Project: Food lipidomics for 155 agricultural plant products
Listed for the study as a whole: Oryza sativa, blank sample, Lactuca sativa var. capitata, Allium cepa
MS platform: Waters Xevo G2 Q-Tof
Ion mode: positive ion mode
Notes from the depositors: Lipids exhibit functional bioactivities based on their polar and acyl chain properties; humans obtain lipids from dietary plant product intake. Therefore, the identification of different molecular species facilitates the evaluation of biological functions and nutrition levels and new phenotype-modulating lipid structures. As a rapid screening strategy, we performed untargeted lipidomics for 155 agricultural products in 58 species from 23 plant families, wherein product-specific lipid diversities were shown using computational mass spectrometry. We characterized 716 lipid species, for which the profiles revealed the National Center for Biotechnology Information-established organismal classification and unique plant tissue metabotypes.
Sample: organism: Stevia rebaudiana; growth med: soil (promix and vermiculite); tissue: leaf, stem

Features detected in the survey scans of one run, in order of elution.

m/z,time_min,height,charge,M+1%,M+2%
770.549,3.21,7.0e2,-,-,-
188.962,3.21,5.8e2,-,-,-
142.029,3.21,5.2e2,-,-,-
331.263,3.21,3.5e2,-,-,-
181.126,3.24,8.5e2,-,-,-
712.484,3.24,8.3e2,-,-,-
754.501,3.24,5.3e2,-,-,-
595.479,3.24,4.6e2,-,-,-
423.302,3.25,1.3e3,-,-,-
779.514,3.25,1.3e3,-,-,-
712.496,3.25,8.5e2,-,-,-
818.517,3.25,5.8e2,-,-,-
947.608,3.25,5.4e2,-,-,-
566.373,3.25,3.5e2,-,-,-
167.037,3.27,8.7e2,-,-,-
170.131,3.27,6.0e2,-,-,-
589.476,3.29,1.0e3,-,-,-
313.330,3.29,5.9e2,-,-,-
758.565,3.29,5.6e2,-,-,-
787.560,3.29,4.7e2,-,-,-
139.149,3.30,1.2e3,-,-,-
714.503,3.30,1.1e3,1,55,-
443.814,3.30,8.4e2,-,-,-
434.811,3.30,8.1e2,-,-,-
412.790,3.30,5.8e2,-,-,-
800.586,3.30,5.4e2,-,-,-
118.089,3.30,4.5e2,-,-,-
760.490,3.30,4.4e2,-,-,-
761.504,3.30,3.5e2,-,-,-
767.534,3.32,1.2e3,-,-,-
767.497,3.32,1.1e3,-,-,-
825.575,3.32,1.1e3,-,-,-
690.504,3.32,9.0e2,-,-,-
412.795,3.32,5.1e2,-,-,-
404.780,3.35,1.6e3,2,52,-
334.262,3.35,1.2e3,-,-,-
841.542,3.35,6.5e2,-,-,-
1275.700,3.36,3.3e2,-,-,-
796.518,3.36,3.2e2,-,-,-
798.563,3.40,1.8e3,1,57,-
952.588,3.40,1.4e3,-,-,-
755.518,3.40,1.4e3,1,48,-
688.480,3.40,4.2e2,-,-,-
429.375,3.40,3.8e2,-,-,-
928.596,3.43,1.7e3,-,-,-
971.535,3.43,7.2e2,-,-,-
333.257,3.45,1.6e3,-,-,-
957.567,3.45,1.5e3,-,-,-
285.223,3.45,1.2e3,-,-,-
725.496,3.48,1.5e3,-,-,-
786.525,3.48,1.5e3,-,-,-
322.269,3.48,1.4e3,-,-,-
413.801,3.48,8.6e2,-,-,-
445.360,3.55,1.6e3,-,-,-
757.508,3.55,7.8e2,-,-,-
776.518,3.58,1.2e3,-,-,-
445.373,3.58,5.8e2,-,-,-
1492.996,3.63,1.4e3,-,-,-
710.481,3.66,1.6e3,-,-,-
804.557,3.69,1.6e3,-,-,-
585.430,3.69,1.5e3,-,-,-
554.434,3.69,1.2e3,-,-,-
147.934,3.73,1.2e3,-,-,-
809.527,3.73,7.3e2,-,-,-
1475.023,3.73,4.9e2,-,-,-
878.562,3.76,7.1e2,-,-,-
780.425,3.80,1.5e3,-,-,-
712.495,3.84,1.5e3,-,-,-
1476.004,3.84,8.7e2,-,-,-
824.560,3.88,8.4e2,-,-,-
850.586,3.91,1.7e3,1,52,43
1530.066,3.95,1.5e3,-,-,-
908.637,3.98,1.7e3,-,-,-
864.601,3.98,1.3e3,-,-,-
815.601,3.98,8.0e2,-,-,-
841.629,4.02,1.8e3,-,-,-
782.347,4.02,9.2e2,-,-,-
1525.060,4.02,8.8e2,-,-,-
1516.080,4.02,7.7e2,-,-,-
822.588,4.05,8.6e2,-,-,-
1495.122,4.05,6.0e2,-,-,-
1453.034,4.05,5.5e2,-,-,-
731.530,4.09,1.6e3,-,-,-
601.518,4.09,1.3e3,-,-,-
826.600,4.09,1.2e3,-,-,-
553.439,4.09,8.5e2,-,-,-
426.302,4.09,6.8e2,-,-,-
903.565,4.13,1.3e3,-,-,-
755.535,4.13,8.7e2,-,-,-
1472.075,4.16,1.5e3,-,-,-
1525.131,4.16,1.2e3,-,-,-
1488.100,4.16,6.3e2,-,-,-
1465.027,4.20,1.7e3,-,-,-
1466.056,4.20,1.7e3,-,-,-
1507.104,4.20,1.4e3,-,-,-
600.508,4.20,1.1e3,-,-,-
184.072,4.20,1.1e3,-,-,-
759.853,4.20,1.0e3,-,-,-
800.600,4.20,1.0e3,-,-,-
759.712,4.20,9.9e2,-,-,-
720.540,4.20,9.1e2,-,-,-
1509.099,4.20,6.1e2,-,-,-
1447.057,4.23,1.5e3,-,-,-
1458.038,4.23,1.0e3,-,-,-
785.710,4.23,7.9e2,-,-,-
1530.131,4.23,5.8e2,-,-,-
179.069,4.23,3.6e2,-,-,-
1473.084,4.26,1.8e3,-,-,-
1567.159,4.26,7.1e2,-,-,-
1485.059,4.26,5.2e2,-,-,-
1499.081,4.31,8.7e2,-,-,-
806.553,4.31,7.9e2,-,-,-
852.611,4.31,3.8e2,-,-,-
909.541,4.34,1.8e3,-,-,-
715.499,4.34,1.7e3,-,-,-
826.588,4.37,1.4e3,-,-,-
190.957,4.37,7.5e2,-,-,-
188.958,4.37,5.9e2,-,-,-
827.604,4.37,4.6e2,-,-,-
779.538,4.40,8.6e2,-,-,-
761.445,4.44,8.2e2,-,-,-
763.509,4.44,3.9e2,-,-,-
840.648,4.47,9.8e2,-,-,-
885.542,4.51,1.3e3,-,-,-
553.434,4.51,5.4e2,-,-,-
740.528,4.51,5.2e2,-,-,-
761.799,4.55,3.7e2,-,-,-
896.682,4.58,1.3e3,-,-,-
746.588,4.58,9.6e2,-,-,-
965.589,4.58,9.0e2,-,-,-
578.520,4.58,5.9e2,-,-,-
573.484,4.58,4.0e2,-,-,-
184.074,4.58,3.3e2,-,-,-
566.472,4.61,1.4e3,-,-,-
874.634,4.61,1.2e3,1,81,-
688.494,4.61,8.3e2,-,-,-
809.570,4.61,6.5e2,-,-,-
1544.167,4.61,4.9e2,-,-,-
825.630,4.63,1.4e3,-,-,-
787.443,4.63,8.1e2,-,-,-
810.586,4.65,1.2e3,-,-,-
762.500,4.65,6.9e2,-,-,-
947.576,4.65,5.5e2,-,-,-
946.564,4.65,4.1e2,-,-,-
188.960,4.67,6.2e2,-,-,-
886.534,4.73,1.5e3,-,-,-
778.527,4.73,9.1e2,-,-,-
885.556,4.77,1.6e3,-,-,-
622.539,4.77,1.2e3,1,25,-
553.437,4.77,7.5e2,-,-,-
171.150,4.77,3.9e2,-,-,-
949.616,4.80,8.1e2,-,-,-
652.581,4.84,7.0e2,-,-,-
570.441,4.87,1.4e3,1,58,-
149.931,4.87,7.7e2,-,-,-
688.485,4.87,5.9e2,-,-,-
781.530,4.87,5.4e2,-,-,-
931.598,4.87,3.5e2,-,-,-
207.160,4.87,3.5e2,-,-,-
951.601,4.87,3.4e2,-,-,-
793.560,4.87,3.3e2,-,-,-
576.518,4.87,3.2e2,-,-,-
611.517,4.89,1.2e3,-,-,-
949.565,4.89,1.1e3,-,-,-
901.539,4.89,5.6e2,-,-,-
842.661,4.89,5.2e2,-,-,-
715.507,4.89,5.2e2,-,-,-
713.489,4.89,3.3e2,-,-,-
690.502,4.91,1.2e3,-,-,-
904.557,4.91,9.6e2,-,-,-
149.023,4.91,6.2e2,-,-,-
844.593,4.91,4.0e2,-,-,-
147.933,4.94,9.0e2,-,-,-
567.419,4.94,5.2e2,-,-,-
712.496,4.96,9.9e2,-,-,-
816.564,4.96,6.1e2,-,-,-
925.513,4.96,3.8e2,-,-,-
391.285,4.98,1.2e3,-,-,-
774.604,4.98,9.7e2,-,-,-
781.560,4.98,9.4e2,-,-,-
544.512,4.98,8.6e2,-,-,-
789.515,4.98,3.8e2,-,-,-
791.617,5.00,8.8e2,-,-,-
170.130,5.00,8.1e2,-,-,-
691.507,5.00,6.4e2,-,-,-
623.544,5.00,4.9e2,-,-,-
622.530,5.02,1.2e3,-,-,-
763.608,5.02,7.3e2,-,-,-
810.588,5.02,5.2e2,-,-,-
811.603,5.02,3.6e2,-,-,-
668.620,5.04,1.2e3,-,-,-
904.575,5.04,8.9e2,1,57,-
762.605,5.04,6.3e2,-,-,-
888.573,5.07,1.1e3,-,-,-
625.549,5.10,9.9e2,-,-,-
958.549,5.10,7.7e2,-,-,-
778.542,5.10,6.0e2,-,-,-
710.471,5.10,3.7e2,-,-,-
392.285,5.10,3.6e2,-,-,-
581.463,5.10,3.3e2,-,-,-
642.598,5.13,1.5e3,-,-,-
714.503,5.13,1.4e3,-,-,-
569.429,5.13,1.3e3,-,-,-
569.450,5.13,4.2e2,-,-,-
554.448,5.15,1.7e3,-,-,-
601.519,5.15,1.7e3,-,-,-
678.597,5.15,1.1e3,-,-,-
1465.992,5.18,3.9e2,-,-,-
894.750,5.22,1.1e3,-,-,-
894.689,5.24,1.7e3,-,-,-
981.522,5.24,1.1e3,-,-,-
894.921,5.24,9.2e2,-,-,-
615.256,5.24,5.5e2,-,-,-
1340.309,5.25,1.8e3,2,130,-
951.573,5.25,1.1e3,-,-,-
896.095,5.25,4.5e2,-,-,-
895.129,5.25,4.1e2,-,-,-
615.235,5.27,9.7e2,-,-,-
636.543,5.29,8.3e2,-,-,-
982.521,5.29,6.0e2,-,-,-
935.505,5.29,5.3e2,-,-,-
612.487,5.32,1.1e3,-,-,-
951.619,5.32,8.6e2,-,-,-
586.536,5.32,7.9e2,-,-,-
940.523,5.32,7.0e2,-,-,-
917.518,5.32,3.6e2,-,-,-
873.575,5.34,1.7e3,-,-,-
680.623,5.34,7.5e2,-,-,-
716.523,5.34,3.3e2,-,-,-
756.546,5.37,1.5e3,-,-,-
597.490,5.37,8.2e2,-,-,-
785.586,5.37,7.9e2,-,-,-
1564.133,5.37,4.4e2,-,-,-
761.594,5.41,1.2e3,-,-,-
391.284,5.41,1.1e3,1,21,-
569.437,5.41,7.6e2,-,-,-
713.481,5.41,6.9e2,-,-,-
747.603,5.41,6.7e2,-,-,-
759.585,5.45,9.8e2,-,-,-
597.429,5.45,8.0e2,-,-,-
599.487,5.45,5.4e2,-,-,-
798.652,5.45,5.2e2,-,-,-
785.548,5.45,4.5e2,-,-,-
1019.763,5.48,1.0e3,-,-,-
757.560,5.48,9.8e2,-,-,-
170.129,5.48,8.2e2,-,-,-
782.571,5.52,1.7e3,-,-,-
812.617,5.52,1.6e3,1,24,-
846.620,5.52,6.9e2,-,-,-
993.624,5.52,3.4e2,-,-,-
149.932,5.55,8.5e2,-,-,-
915.522,5.55,6.3e2,-,-,-
188.957,5.55,6.2e2,-,-,-
603.549,5.55,5.7e2,1,47,-
695.460,5.55,3.4e2,-,-,-
550.413,5.58,1.1e3,-,-,-
816.645,5.61,1.4e3,-,-,-
710.466,5.61,4.1e2,-,-,-
829.691,5.64,1.6e3,-,-,-
787.594,5.64,1.3e3,-,-,-
785.574,5.64,1.0e3,-,-,-
395.368,5.64,9.5e2,-,-,-
594.602,5.64,8.8e2,-,-,-
860.650,5.64,6.6e2,-,-,-
743.679,5.64,5.6e2,-,-,-
170.132,5.64,4.4e2,-,-,-
992.618,5.67,9.2e2,-,-,-
874.625,5.67,8.9e2,-,-,-
886.537,5.67,4.5e2,-,-,-
916.582,5.67,3.2e2,-,-,-
1387.247,5.69,1.7e3,-,-,-
874.639,5.69,1.1e3,-,-,-
190.956,5.69,7.0e2,-,-,-
1555.297,5.69,6.1e2,-,-,-
664.617,5.69,6.0e2,-,-,-
945.581,5.69,5.1e2,-,-,-
597.456,5.69,4.7e2,-,-,-
786.545,5.69,3.7e2,-,-,-
917.568,5.69,3.6e2,-,-,-
391.279,5.71,1.2e3,-,-,-
1002.764,5.71,1.1e3,-,-,-
995.777,5.71,9.6e2,-,-,-
1556.344,5.73,1.4e3,-,-,-
783.563,5.73,9.9e2,-,-,-
714.486,5.75,9.9e2,-,-,-
687.633,5.75,4.8e2,-,-,-
910.687,5.75,4.2e2,-,-,-
780.551,5.77,1.2e3,1,38,-
895.697,5.77,1.1e3,-,-,-
713.487,5.77,5.6e2,-,-,-
907.520,5.77,4.9e2,-,-,-
894.660,5.77,4.8e2,-,-,-
763.589,5.77,3.7e2,-,-,-
1046.771,5.79,1.3e3,1,66,-
554.447,5.79,1.1e3,-,-,-
1022.793,5.79,6.5e2,-,-,-
1021.756,5.79,4.1e2,-,-,-
859.628,5.80,1.7e3,1,37,-
991.611,5.80,1.5e3,-,-,-
904.568,5.80,1.1e3,-,-,-
1021.812,5.80,7.6e2,-,-,-
785.586,5.80,7.4e2,-,-,-
907.508,5.80,5.6e2,-,-,-
761.576,5.82,1.1e3,-,-,-
429.374,5.82,1.1e3,-,-,-
896.678,5.82,9.4e2,-,-,-
1026.774,5.82,7.6e2,-,-,-
870.719,5.82,6.6e2,-,-,-
892.520,5.82,6.5e2,-,-,-
673.479,5.82,5.5e2,-,-,-
885.546,5.82,4.1e2,-,-,-
870.660,5.82,3.7e2,-,-,-
802.629,5.85,1.8e3,-,-,-
716.503,5.85,5.7e2,-,-,-
718.529,5.85,5.5e2,-,-,-
800.622,5.85,5.0e2,-,-,-
896.660,5.85,4.0e2,-,-,-
959.623,5.85,3.2e2,-,-,-
935.591,5.87,1.3e3,-,-,-
396.364,5.87,7.7e2,-,-,-
687.628,5.87,5.9e2,-,-,-
565.518,5.87,5.3e2,-,-,-
788.626,5.87,5.2e2,-,-,-
691.531,5.87,3.9e2,-,-,-
869.722,5.91,7.0e2,-,-,-
426.287,5.91,4.4e2,-,-,-
779.542,5.91,3.1e2,-,-,-
870.631,5.94,9.0e2,-,-,-
597.476,5.94,7.7e2,-,-,-
787.608,5.94,6.4e2,-,-,-
808.552,5.94,4.7e2,-,-,-
861.654,5.97,1.6e3,-,-,-
716.519,5.97,9.2e2,-,-,-
149.024,5.97,7.9e2,-,-,-
892.533,5.97,5.4e2,-,-,-
1072.796,6.00,1.1e3,-,-,-
554.437,6.00,1.0e3,-,-,-
429.368,6.00,9.7e2,-,-,-
761.604,6.00,6.3e2,-,-,-
898.726,6.00,5.3e2,-,-,-
979.765,6.00,5.2e2,-,-,-
764.636,6.02,9.0e2,-,-,-
151.076,6.02,8.2e2,-,-,-
786.607,6.02,8.2e2,-,-,-
691.509,6.02,7.9e2,1,43,-
170.128,6.02,6.1e2,-,-,-
575.500,6.02,5.9e2,-,-,-
203.179,6.02,5.0e2,-,-,-
887.669,6.02,3.9e2,-,-,-
449.339,6.02,3.3e2,-,-,-
396.375,6.06,1.0e3,-,-,-
255.208,6.06,9.4e2,-,-,-
363.267,6.06,9.2e2,-,-,-
695.465,6.06,6.1e2,-,-,-
562.501,6.06,3.7e2,-,-,-
870.538,6.08,9.5e2,-,-,-
1028.774,6.08,8.1e2,-,-,-
190.960,6.08,5.8e2,-,-,-
874.358,6.08,5.3e2,-,-,-
689.489,6.08,3.7e2,-,-,-
823.627,6.10,1.2e3,-,-,-
599.502,6.10,3.2e2,-,-,-
165.134,6.12,7.3e2,-,-,-
713.494,6.12,6.6e2,-,-,-
846.619,6.12,4.9e2,-,-,-
929.627,6.12,4.6e2,-,-,-
753.674,6.15,1.6e3,-,-,-
591.531,6.15,1.5e3,-,-,-
782.560,6.15,1.1e3,-,-,-
824.687,6.15,8.2e2,-,-,-
784.577,6.15,6.4e2,-,-,-
1031.812,6.15,5.6e2,-,-,-
536.420,6.15,4.4e2,-,-,-
165.127,6.18,1.8e3,-,-,-
764.615,6.18,9.5e2,-,-,-
887.660,6.18,5.1e2,-,-,-
823.680,6.18,3.9e2,-,-,-
780.559,6.21,7.9e2,-,-,-
188.960,6.21,6.7e2,-,-,-
896.660,6.21,5.7e2,1,66,-
761.583,6.21,5.2e2,-,-,-
916.570,6.21,5.2e2,-,-,-
792.530,6.21,4.4e2,-,-,-
507.485,6.21,3.9e2,-,-,-
691.508,6.24,8.0e2,1,65,-
738.691,6.24,7.5e2,-,-,-
427.301,6.24,5.7e2,-,-,-
580.423,6.24,3.7e2,-,-,-
630.576,6.24,3.2e2,-,-,-
688.494,6.27,1.2e3,-,-,-
759.565,6.27,8.2e2,-,-,-
756.538,6.27,7.4e2,-,-,-
409.300,6.27,4.0e2,-,-,-
576.499,6.27,3.4e2,-,-,-
392.294,6.27,3.4e2,-,-,-
425.798,6.29,8.8e2,-,-,-
188.956,6.29,8.1e2,-,-,-
855.647,6.29,4.8e2,-,-,-
673.470,6.29,4.7e2,-,-,-
883.688,6.29,3.6e2,-,-,-
